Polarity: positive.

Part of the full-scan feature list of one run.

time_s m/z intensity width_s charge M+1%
1041 229.133 2.8e1 6 - -
1041 770.653 2.5e1 8 - -
1041 492.432 1.7e1 4 - -
1041 442.286 3.4e1 3 - -
1041 547.465 3.2e1 5 - -
1041 559.453 3.1e1 4 - -
1042 534.474 4.6e1 5 - -
1042 443.312 3.7e1 4 - -
1042 570.561 3.4e1 9 - -
1042 597.592 2.8e1 6 - -
1042 509.454 2.4e1 8 - -
1042 702.627 6.3e1 12 - -
1042 603.515 6.1e1 11 - -
1042 338.332 4.9e1 4 - -
1042 326.864 2.6e1 5 - -
1042 511.474 2.0e1 4 - -
1042 673.836 1.8e1 9 - -
1043 623.589 5.9e1 6 - -
1043 744.654 4.2e1 4 - -
1043 667.556 3.9e1 5 - -
1043 583.563 3.5e1 5 - -
1043 496.454 3.3e1 3 - -
1043 773.751 2.3e1 4 - -
1043 422.322 2.2e1 3 - -
1043 643.545 5.0e1 7 - -
1043 129.991 4.6e1 3 - -
1043 641.531 3.7e1 5 - -
1043 462.834 1.3e1 4 - -
1044 536.490 6.1e1 9 - -
1044 700.628 5.4e1 3 - -
1044 549.473 4.9e1 7 - -
1044 273.160 4.6e1 3 - -
1044 401.921 2.7e1 4 - -
1044 513.488 1.9e1 4 - -
1044 677.624 5.3e1 4 - -
1044 589.500 5.1e1 5 - -
1044 522.469 5.1e1 3 - -
1044 591.520 4.9e1 8 - -
1044 625.602 4.6e1 9 - -
1044 710.635 4.1e1 6 - -
1044 587.496 3.1e1 7 - -
1044 494.441 2.7e1 4 - -
1045 716.637 6.4e1 8 - -
1045 565.515 5.1e1 8 - -
1045 496.466 3.4e1 3 - -
1045 542.525 2.7e1 5 - -
1045 767.655 1.9e1 6 - -
1045 540.521 6.2e1 13 - -
1045 709.681 2.0e1 6 - -
1045 805.684 1.4e1 4 - -
1046 663.598 6.0e1 3 - -
1046 800.722 5.3e1 6 - -
1046 691.620 4.2e1 6 - -
1046 498.466 3.0e1 5 - -
1046 649.585 6.3e1 5 - -
1046 686.600 5.4e1 4 - -
1046 665.630 4.9e1 4 - -
1046 1023.575 4.1e1 4 - -
1046 745.365 3.9e1 3 - -
1046 743.640 1.9e1 3 - -
1046 557.435 1.7e1 5 - -
1047 839.392 6.5e1 3 - -
1047 905.444 6.1e1 4 - -
1047 788.414 5.8e1 3 - -
1047 859.553 4.6e1 3 - -
1047 586.496 4.4e1 24 - -
1047 835.430 3.3e1 2 - -
1047 1002.396 3.2e1 4 - -
1047 803.690 2.3e1 5 - -
1047 563.493 5.1e1 10 - -
1047 641.531 4.0e1 8 - -
1047 555.531 3.2e1 7 - -
1048 642.553 5.8e1 5 - -
1048 684.589 5.4e1 14 - -
1048 679.637 4.7e1 6 - -
1048 533.451 3.6e1 5 - -
1048 523.472 2.9e1 12 - -
1048 527.507 1.8e1 4 - -
1048 520.447 4.7e1 9 1 54
1048 643.552 4.4e1 5 - -
1048 703.618 4.2e1 5 - -
1048 738.649 3.5e1 4 - -
1048 427.275 1.5e1 3 - -
1049 704.636 6.2e1 13 - -
1049 675.595 5.6e1 15 - -
1049 722.647 4.7e1 7 - -
1049 561.477 3.7e1 7 - -
1049 959.499 3.6e1 6 - -
1049 556.544 2.9e1 4 - -
1049 182.192 2.7e1 4 - -
1049 543.429 2.2e1 4 - -
1049 478.410 1.4e1 7 - -
1049 603.527 5.9e1 6 - -
1049 567.528 5.9e1 11 - -
1049 526.496 4.9e1 6 - -
1049 712.609 4.1e1 6 - -
1049 508.451 3.8e1 9 - -
1049 547.459 3.6e1 11 - -
1049 494.432 3.1e1 5 - -
1049 492.428 2.4e1 6 - -
1049 399.296 2.3e1 5 - -
1050 536.491 6.2e1 4 - -
1050 600.506 5.2e1 7 - -
1050 697.580 3.1e1 5 - -
1050 518.429 3.0e1 6 - -
1050 525.486 2.9e1 11 - -
1050 961.521 2.7e1 5 - -
1050 616.538 6.4e1 6 - -
1050 668.593 5.9e1 7 - -
1050 589.508 5.5e1 11 - -
1050 679.626 5.2e1 5 - -
1050 545.448 2.7e1 6 - -
1050 558.471 2.7e1 4 - -
1050 754.675 2.4e1 5 - -
1050 102.100 2.0e1 4 - -
1051 672.584 6.2e1 16 - -
1051 430.896 5.8e1 3 - -
1051 656.551 5.3e1 3 - -
1051 657.550 5.1e1 3 - -
1051 510.477 4.2e1 5 - -
1051 413.255 3.9e1 6 - -
1051 750.656 3.7e1 8 - -
1051 726.631 3.1e1 5 - -
1051 960.488 2.7e1 9 - -
1051 537.869 2.4e1 5 - -
1051 857.658 1.4e1 3 - -
1051 508.908 1.1e1 3 - -
1051 581.538 6.5e1 7 - -
1051 647.581 6.2e1 6 - -
1051 631.555 6.2e1 13 - -
1051 694.634 6.2e1 3 - -
1051 661.587 5.8e1 5 - -
1051 813.630 2.1e1 5 - -
1051 493.425 1.8e1 5 - -
1051 490.417 1.7e1 6 - -
1051 170.098 1.7e1 6 - -
1051 554.411 1.6e1 7 - -
1052 663.610 5.7e1 8 - -
1052 587.490 5.0e1 5 - -
1052 469.896 3.6e1 5 - -
1052 752.666 3.4e1 10 - -
1052 559.452 2.9e1 6 - -
1052 566.849 2.8e1 5 - -
1052 509.453 2.1e1 8 - -
1052 903.636 1.2e1 4 - -
1052 645.563 6.2e1 21 - -
1052 522.469 5.3e1 4 - -
1052 1021.556 5.3e1 7 - -
1052 669.576 4.7e1 8 - -
1052 655.557 4.4e1 5 - -
1052 512.494 3.7e1 6 - -
1052 541.511 1.6e1 4 - -
1053 659.579 5.7e1 10 - -
1053 668.579 5.5e1 3 - -
1053 677.618 5.4e1 7 - -
1053 574.494 5.3e1 13 - -
1053 675.612 4.8e1 3 - -
1053 687.598 4.5e1 4 - -
1053 510.461 4.1e1 5 - -
1053 419.289 3.1e1 4 - -
1053 304.962 3.0e1 6 - -
1053 540.515 6.1e1 13 - -
1053 565.509 6.0e1 5 - -
1053 548.480 5.8e1 12 - -
1053 182.194 4.1e1 6 - -
1053 698.625 3.8e1 5 - -
1053 555.542 2.6e1 5 - -
1053 519.424 2.4e1 8 - -
1053 514.499 2.2e1 5 - -
1054 617.528 5.5e1 14 - -
1054 732.657 5.4e1 12 - -
1054 673.595 5.3e1 16 - -
1054 553.516 4.4e1 5 - -
1054 546.470 4.2e1 7 - -
1054 102.096 2.9e1 6 - -
1054 506.431 2.7e1 5 - -
1054 442.283 2.3e1 4 - -
1054 565.501 5.2e1 13 - -
1054 572.481 5.0e1 11 - -
1054 597.558 4.9e1 3 - -
1054 539.487 4.7e1 7 - -
1054 496.457 3.9e1 7 - -
1054 569.546 3.8e1 3 - -
1054 186.148 3.4e1 9 - -
1054 566.842 3.2e1 3 - -
1054 429.355 3.0e1 3 - -
1054 771.605 1.4e1 3 - -
1055 619.547 5.9e1 2 - -
1055 601.499 4.7e1 17 - -
1055 102.133 4.4e1 9 - -
1055 572.474 3.4e1 10 - -
1055 555.521 2.9e1 3 - -
1055 545.446 2.5e1 3 - -
1055 651.619 5.6e1 9 - -
1055 567.520 5.4e1 6 - -
1055 593.532 5.4e1 5 - -
1055 748.661 4.1e1 4 - -
1055 537.485 3.6e1 11 - -
1055 100.118 3.4e1 4 - -
1055 627.511 3.2e1 5 - -
1055 583.560 3.1e1 5 - -
1055 326.866 2.6e1 9 - -
1055 124.092 2.0e1 10 - -
1056 629.534 5.2e1 14 - -
1056 718.627 4.9e1 6 - -
1056 717.594 3.7e1 5 - -
1056 544.442 2.1e1 4 - -
1056 621.575 6.4e1 5 - -
1056 688.610 6.1e1 7 - -
1056 659.586 5.4e1 8 - -
1056 577.507 4.8e1 6 - -
1056 722.639 4.8e1 5 - -
1056 338.326 3.0e1 7 - -
1056 508.915 1.8e1 4 - -
1056 505.418 1.4e1 5 - -
1057 674.600 6.2e1 4 - -
1057 105.963 5.3e1 4 - -
1057 704.621 5.1e1 5 - -
1057 129.993 4.4e1 21 - -
1057 273.162 4.9e1 16 - -
1057 217.103 1.5e1 3 - -
1058 145.988 2.1e1 3 - -
1058 902.650 1.9e1 4 - -
1058 870.719 5.3e1 4 - -
1058 579.521 4.8e1 4 - -
1058 760.673 4.6e1 4 - -
1058 677.629 4.2e1 5 - -
1058 977.688 2.8e1 6 - -
1058 558.473 1.6e1 4 - -
1059 734.735 6.4e1 3 - -
1059 654.572 5.8e1 4 - -
1059 661.591 5.7e1 4 - -
1059 1006.686 4.4e1 3 - -
1059 703.798 2.1e1 3 - -
1059 605.866 5.0e1 5 - -
1059 877.778 5.0e1 3 - -
1059 587.489 4.4e1 8 - -
1059 643.554 4.2e1 6 - -
1059 712.606 3.4e1 4 - -
1059 752.668 3.3e1 3 - -
1059 1142.650 3.1e1 4 - -
1059 571.461 2.7e1 9 - -
1059 532.456 2.7e1 3 - -
1059 971.666 1.5e1 3 - -
1060 582.549 6.4e1 4 - -
1060 677.586 5.8e1 4 - -
1060 687.609 4.7e1 4 - -
1060 813.622 3.0e1 4 - -
1060 959.496 2.8e1 4 - -
1060 1181.663 2.3e1 5 - -
1060 1317.639 1.7e1 4 - -
1060 705.818 1.5e1 4 - -
1060 809.802 6.0e1 7 - -
1060 730.626 4.9e1 2 - -
1060 822.483 4.3e1 5 - -
1060 1210.618 4.1e1 6 - -
1060 655.552 3.9e1 6 - -
1060 546.458 3.4e1 7 - -
1060 747.663 3.4e1 6 - -
1060 823.460 2.6e1 3 - -
1060 903.663 2.2e1 4 - -
1061 609.575 5.4e1 9 - -
1061 602.531 5.1e1 6 - -
1061 615.507 4.5e1 7 - -
1061 1081.737 3.7e1 7 - -
1061 570.546 3.5e1 4 - -
1061 1142.628 3.3e1 6 - -
1061 1414.569 2.6e1 5 - -
1061 431.900 2.2e1 5 - -
1061 215.122 2.1e1 4 - -
1061 1654.534 2.0e1 3 - -
1061 809.791 6.1e1 6 - -
1061 724.642 5.9e1 3 - -
1061 686.596 5.8e1 6 - -
1061 938.702 5.0e1 6 - -
1061 716.624 4.7e1 4 - -
1061 1074.668 4.4e1 9 - -
1061 1149.716 4.3e1 6 - -
1061 701.602 4.1e1 5 - -
1061 1518.543 2.7e1 2 - -
1061 907.742 2.6e1 4 - -
1061 1285.679 2.3e1 3 - -
1061 523.469 2.2e1 6 - -
1061 1038.601 1.8e1 3 - -
1062 1178.675 5.6e1 7 1 32
1062 683.584 4.4e1 13 - -
1062 669.563 4.2e1 6 - -
1062 1314.641 3.5e1 9 - -
1062 766.676 3.1e1 4 - -
1062 494.432 2.5e1 4 - -
1062 595.545 5.6e1 4 - -
1062 716.639 5.1e1 6 - -
1062 520.455 3.2e1 4 - -
1062 530.427 1.9e1 3 - -
1062 504.409 1.9e1 4 - -
1062 864.719 1.8e1 5 - -
1063 708.630 5.5e1 4 - -
1063 938.684 5.3e1 8 - -
1063 738.635 4.0e1 4 - -
1063 574.494 3.8e1 4 - -
1063 709.601 3.6e1 3 - -
1063 561.477 3.6e1 7 - -
1063 549.469 3.1e1 5 - -
1063 603.516 5.5e1 4 - -
1063 1246.664 5.2e1 6 - -
1063 788.716 2.6e1 5 - -
1063 570.559 2.5e1 3 - -
1064 628.523 5.0e1 11 - -
1064 589.507 5.0e1 3 - -
1064 588.499 5.0e1 4 - -
1064 614.517 4.9e1 6 - -
1064 641.542 4.0e1 3 - -
1064 681.639 3.8e1 3 - -
1064 766.687 3.1e1 5 - -
1064 610.413 1.9e1 4 - -
1064 567.858 1.9e1 8 - -
1064 1482.540 1.8e1 10 - -
1064 568.545 6.3e1 6 - -
1064 675.590 6.1e1 4 - -
1064 537.882 5.9e1 12 - -
1064 870.715 4.9e1 6 - -
1064 945.765 4.5e1 10 - -
1064 1181.632 2.4e1 8 - -
1064 242.923 2.2e1 6 - -
1065 682.595 6.4e1 7 - -
1065 661.590 6.3e1 4 - -
1065 617.539 5.7e1 7 - -
1065 697.599 5.3e1 4 - -
1065 591.517 4.8e1 4 - -
1065 693.658 4.0e1 6 - -
1065 639.625 3.4e1 5 - -
1065 431.900 2.2e1 4 - -
1065 577.504 5.5e1 6 - -
1065 563.494 4.8e1 8 - -
1065 567.538 4.7e1 9 - -
1065 534.462 3.7e1 9 - -
1065 520.460 3.6e1 4 - -
1065 751.659 3.2e1 7 - -
1065 530.809 2.9e1 3 - -
1065 533.454 2.5e1 3 - -
1065 612.617 2.4e1 4 - -
1065 557.426 2.2e1 6 - -
1066 692.644 6.4e1 3 - -
1066 686.608 5.6e1 4 - -
1066 551.497 4.7e1 6 - -
1066 1013.738 4.2e1 4 - -
1066 714.615 4.2e1 5 - -
1066 615.517 3.8e1 4 - -
1066 627.510 3.7e1 4 - -
1066 908.480 3.6e1 5 - -
1066 562.494 6.4e1 4 - -
1066 554.534 5.8e1 6 - -
1066 538.506 5.6e1 8 - -
1066 581.540 5.2e1 7 - -
1066 599.483 4.0e1 3 - -
1066 561.464 3.3e1 3 - -
1066 909.722 2.7e1 8 - -
1067 642.547 5.4e1 8 - -
1067 659.582 5.1e1 4 - -
1067 687.598 4.4e1 3 - -
1067 726.620 3.5e1 4 - -
1067 977.706 3.2e1 7 - -
1069 102.515 5.9e1 3 - -
1069 224.987 3.2e1 4 - -
1069 290.888 2.8e1 4 - -
1069 101.512 2.7e1 3 - -
1069 101.017 2.4e1 3 - -
1070 137.969 4.2e1 4 - -
1070 127.974 2.3e1 5 - -
1070 358.801 6.3e1 4 - -
1070 300.886 5.6e1 5 - -
1070 370.809 4.6e1 5 - -
1071 391.777 3.9e1 4 - -
1071 163.991 2.5e1 2 - -
1071 130.010 3.5e1 8 - -
1071 521.673 1.1e1 5 - -
1072 124.962 2.7e1 7 - -
1072 486.785 1.6e1 3 - -
1072 126.969 3.6e1 4 - -
1072 342.800 2.8e1 4 - -
1073 353.821 6.3e1 4 - -
1073 354.822 4.8e1 4 - -
1073 139.471 2.6e1 5 - -
1073 280.906 1.8e1 5 - -
1073 256.907 5.4e1 4 - -
1073 174.959 3.2e1 5 - -
1073 217.861 2.5e1 5 - -
1073 576.614 1.2e1 4 - -
1074 131.936 6.5e1 4 - -
1074 253.902 5.1e1 5 - -
1074 293.847 2.9e1 5 - -
1074 187.958 1.8e1 4 - -
1074 296.854 1.3e1 3 - -
1074 167.981 1.2e1 4 - -
1075 140.962 3.5e1 4 - -
1075 141.009 1.3e1 3 - -
1075 131.975 2.5e1 3 - -
1075 268.880 1.2e1 3 - -
1075 341.779 8.1e0 2 - -
1076 117.945 3.8e1 4 - -
